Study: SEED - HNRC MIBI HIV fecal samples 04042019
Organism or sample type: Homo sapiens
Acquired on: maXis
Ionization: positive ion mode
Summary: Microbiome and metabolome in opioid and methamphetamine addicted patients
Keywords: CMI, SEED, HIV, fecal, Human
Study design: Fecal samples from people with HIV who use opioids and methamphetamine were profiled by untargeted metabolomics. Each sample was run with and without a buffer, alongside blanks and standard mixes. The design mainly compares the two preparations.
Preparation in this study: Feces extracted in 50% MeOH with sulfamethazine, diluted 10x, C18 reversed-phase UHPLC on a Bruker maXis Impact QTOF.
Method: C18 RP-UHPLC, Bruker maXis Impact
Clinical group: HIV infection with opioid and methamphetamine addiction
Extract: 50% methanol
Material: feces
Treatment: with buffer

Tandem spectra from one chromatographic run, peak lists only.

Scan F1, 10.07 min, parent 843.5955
(269.249,2) (307.260,2) (308.272,2) (675.498,9) (676.498,4) (677.510,9) (678.512,5) (699.498,2) (841.486,2) (843.597,100)

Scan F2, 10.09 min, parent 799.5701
(307.264,1) (308.265,1) (744.854,1) (745.183,1) (745.518,1) (796.520,1) (796.563,1) (799.570,100)

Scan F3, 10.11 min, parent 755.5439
(80.946,1) (699.491,1) (717.506,1) (755.544,100)

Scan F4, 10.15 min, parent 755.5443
(133.087,1) (158.965,1) (216.922,2) (284.809,1) (695.554,1) (699.498,2) (700.489,1) (719.505,1) (755.545,100)

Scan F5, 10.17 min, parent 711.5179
(233.191,1) (361.235,1) (599.389,1) (709.166,1) (709.569,1) (711.518,100)

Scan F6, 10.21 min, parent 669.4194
(667.491,100) (669.419,70)

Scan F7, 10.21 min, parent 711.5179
(89.060,2) (165.091,2) (200.950,2) (708.169,2) (711.517,100)

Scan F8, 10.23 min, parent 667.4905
(268.190,1) (277.216,2) (345.238,2) (555.362,1) (627.488,1) (628.442,1) (648.105,1) (648.432,1) (648.781,1) (667.492,100)

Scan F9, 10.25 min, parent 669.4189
(648.435,3) (648.776,3) (667.492,60) (669.418,100)

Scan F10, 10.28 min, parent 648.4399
(81.035,1) (206.891,1) (215.144,2) (447.295,1) (467.311,3) (467.810,2) (577.408,2) (648.440,100)

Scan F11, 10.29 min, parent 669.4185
(165.092,1) (216.922,1) (255.208,1) (629.365,3) (648.112,2) (648.441,2) (667.491,24) (669.418,100)

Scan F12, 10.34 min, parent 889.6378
(531.244,6) (559.232,4) (591.261,48) (592.264,19) (608.267,7) (609.271,26) (610.273,10) (869.555,6) (887.572,15) (889.640,100)

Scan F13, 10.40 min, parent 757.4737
(474.345,2) (699.490,4) (700.505,4) (755.510,2) (757.471,100)

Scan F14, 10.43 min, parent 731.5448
(699.494,1) (731.545,100)

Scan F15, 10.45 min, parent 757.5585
(310.278,1) (757.559,100)

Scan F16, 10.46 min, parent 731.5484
(226.951,6) (661.541,12) (669.419,9) (729.422,5) (731.541,100)

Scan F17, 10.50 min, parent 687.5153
(216.922,10) (226.951,5) (627.432,4) (667.449,11) (667.790,20) (668.128,8) (668.459,4) (685.398,10) (685.437,13) (687.517,100)

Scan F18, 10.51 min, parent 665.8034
(133.087,65) (177.111,52) (226.949,57) (233.190,58) (277.215,64) (313.199,54) (438.284,88) (447.296,53) (629.454,78) (662.539,100)

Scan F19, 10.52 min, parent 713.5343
(216.920,1) (713.533,100)

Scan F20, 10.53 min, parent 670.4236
(667.455,100) (667.787,85) (668.123,64) (668.461,32) (668.791,12) (670.421,58)

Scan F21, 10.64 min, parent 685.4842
(389.249,51) (409.264,47) (438.285,69) (467.306,100) (496.833,48) (505.332,91) (554.367,71) (625.391,97) (641.434,47) (679.452,69)

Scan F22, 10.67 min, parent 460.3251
(194.026,13) (195.034,6) (460.323,100)

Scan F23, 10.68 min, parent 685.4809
(409.264,60) (438.292,79) (447.286,42) (467.311,100) (468.308,40) (496.328,78) (505.339,40) (563.378,45) (602.185,49) (621.425,41)

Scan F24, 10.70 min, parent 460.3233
(90.980,7) (195.030,6) (226.953,5) (237.047,6) (457.318,9) (460.326,100)

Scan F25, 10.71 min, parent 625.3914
(393.971,4) (455.989,3) (475.992,5) (477.990,5) (540.009,13) (541.008,4) (558.014,5) (622.029,100) (623.033,24) (625.393,77)

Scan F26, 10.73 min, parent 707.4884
(133.084,6) (277.216,6) (639.494,100) (640.502,53) (641.503,13) (686.799,29) (687.130,18) (687.470,20) (687.813,6) (705.475,9)

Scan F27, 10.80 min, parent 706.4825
(216.917,1) (342.223,2) (389.251,2) (639.496,5) (640.497,3) (686.787,2) (687.148,3) (703.545,4) (704.556,3) (706.483,100)

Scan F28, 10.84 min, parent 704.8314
(355.071,34) (356.071,36) (380.246,50) (438.297,46) (467.306,58) (496.324,45) (525.340,40) (525.853,33) (701.501,84) (702.512,100)

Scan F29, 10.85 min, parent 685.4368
(685.436,100)

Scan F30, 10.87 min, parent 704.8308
(165.092,32) (380.248,32) (389.250,37) (409.279,35) (438.293,31) (496.334,26) (563.377,25) (607.394,43) (701.509,100) (702.509,46)

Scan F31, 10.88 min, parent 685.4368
(685.437,100)

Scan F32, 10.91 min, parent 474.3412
(208.042,15) (209.049,7) (471.323,2) (472.329,1) (474.341,100)

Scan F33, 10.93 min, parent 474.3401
(208.042,14) (209.049,7) (210.049,1) (211.046,1) (471.327,1) (474.341,100)

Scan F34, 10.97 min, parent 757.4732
(701.507,4) (702.515,2) (706.144,6) (706.494,3) (707.146,3) (755.188,3) (755.478,2) (757.473,100)

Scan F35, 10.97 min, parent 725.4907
(685.436,100) (686.440,46) (687.446,10) (725.494,24)

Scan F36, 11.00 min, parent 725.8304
(226.950,4) (389.254,3) (409.264,2) (685.438,42) (686.437,28) (687.440,5) (706.149,4) (706.484,5) (723.587,2) (725.831,100)

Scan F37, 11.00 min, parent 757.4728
(158.965,4) (216.920,3) (226.948,3) (757.471,100)

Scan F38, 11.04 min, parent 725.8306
(186.123,1) (389.256,1) (447.296,2) (467.807,2) (505.342,1) (642.524,1) (679.460,2) (685.435,9) (686.443,4) (725.830,100)

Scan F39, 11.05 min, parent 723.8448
(90.977,15) (226.951,18) (439.293,18) (447.301,18) (467.314,17) (496.831,14) (641.511,30) (680.463,14) (685.436,100) (686.441,41)

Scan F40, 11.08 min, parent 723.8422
(175.132,24) (380.244,35) (409.264,32) (438.286,36) (525.349,26) (525.846,26) (641.511,63) (679.458,32) (685.433,100) (686.441,37)

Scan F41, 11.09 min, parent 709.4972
(216.926,10) (625.387,11) (641.510,100) (642.511,64) (643.516,16) (706.143,48) (706.485,77) (706.819,51) (707.149,26) (707.486,23)

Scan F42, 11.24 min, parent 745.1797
(216.920,2) (226.951,3) (380.249,2) (669.425,2) (725.499,5) (725.823,3) (745.176,100)

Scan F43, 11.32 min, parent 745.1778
(313.201,1) (342.715,1) (409.273,1) (438.283,1) (447.288,1) (467.305,2) (496.328,2) (525.853,1) (554.377,1) (745.177,100)

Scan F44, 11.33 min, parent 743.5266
(351.229,80) (380.243,85) (409.265,86) (447.287,73) (467.305,100) (467.808,70) (496.331,87) (505.336,76) (583.393,74) (621.415,64)

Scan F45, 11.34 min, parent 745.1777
(186.122,1) (409.266,2) (438.290,2) (447.288,1) (496.332,2) (525.352,1) (669.434,1) (738.503,1) (743.491,1) (745.177,100)

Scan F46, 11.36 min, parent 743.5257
(157.105,63) (380.249,50) (409.272,61) (438.289,68) (438.789,51) (467.308,100) (496.331,54) (525.351,69) (554.869,52) (621.415,60)

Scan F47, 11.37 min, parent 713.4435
(226.946,2) (713.444,100)

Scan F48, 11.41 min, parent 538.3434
(281.295,17) (282.280,100) (283.282,20) (299.304,23) (300.303,5) (538.343,57)

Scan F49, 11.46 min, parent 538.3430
(155.070,2) (281.296,18) (282.278,100) (283.282,18) (299.306,21) (300.311,4) (538.343,87)

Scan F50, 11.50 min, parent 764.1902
(226.951,7) (351.223,4) (409.272,5) (467.809,3) (703.525,7) (744.841,3) (745.180,5) (764.190,100)

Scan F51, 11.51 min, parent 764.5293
(90.977,2) (226.950,3) (351.226,3) (438.283,3) (447.289,2) (744.836,2) (745.175,6) (745.506,2) (745.865,3) (764.526,100)

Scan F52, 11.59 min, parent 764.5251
(157.105,1) (226.949,2) (409.266,1) (409.768,1) (438.288,3) (467.314,1) (496.330,2) (583.392,1) (643.527,1) (764.526,100)

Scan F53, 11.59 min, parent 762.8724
(226.948,39) (389.252,47) (409.265,52) (467.310,66) (496.328,57) (525.353,60) (583.395,37) (721.601,38) (759.473,100) (760.477,45)

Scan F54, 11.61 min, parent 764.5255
(226.952,2) (389.252,2) (409.267,1) (438.289,2) (438.792,1) (467.310,1) (467.808,1) (496.329,2) (554.368,1) (764.524,100)

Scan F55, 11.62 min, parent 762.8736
(226.949,64) (351.224,39) (409.269,54) (409.769,57) (438.289,49) (496.328,100) (525.357,39) (554.381,62) (679.453,54) (760.486,62)

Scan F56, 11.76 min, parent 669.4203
(158.961,1) (669.420,100)

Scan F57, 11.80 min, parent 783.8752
(187.036,3) (438.286,5) (713.437,5) (764.198,3) (764.529,5) (782.185,4) (783.875,100)

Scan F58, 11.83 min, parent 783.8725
(313.196,1) (409.273,2) (438.293,2) (496.331,3) (496.835,1) (554.371,1) (713.445,1) (737.498,2) (764.192,3) (783.872,100)

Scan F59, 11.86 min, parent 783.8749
(389.271,1) (409.266,2) (438.288,5) (447.289,1) (467.316,2) (505.330,2) (713.447,2) (737.508,1) (781.193,1) (783.874,100)

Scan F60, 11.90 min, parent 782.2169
(226.952,100) (438.784,50) (467.317,86) (467.807,59) (496.333,79) (555.373,58) (583.401,69) (700.488,45) (713.441,78)

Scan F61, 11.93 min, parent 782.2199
(186.120,66) (226.951,100) (380.244,47) (380.748,56) (409.267,64) (438.284,49) (438.786,48) (496.330,51) (525.341,60) (554.377,85)

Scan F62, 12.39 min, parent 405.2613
(232.928,7) (405.262,100)
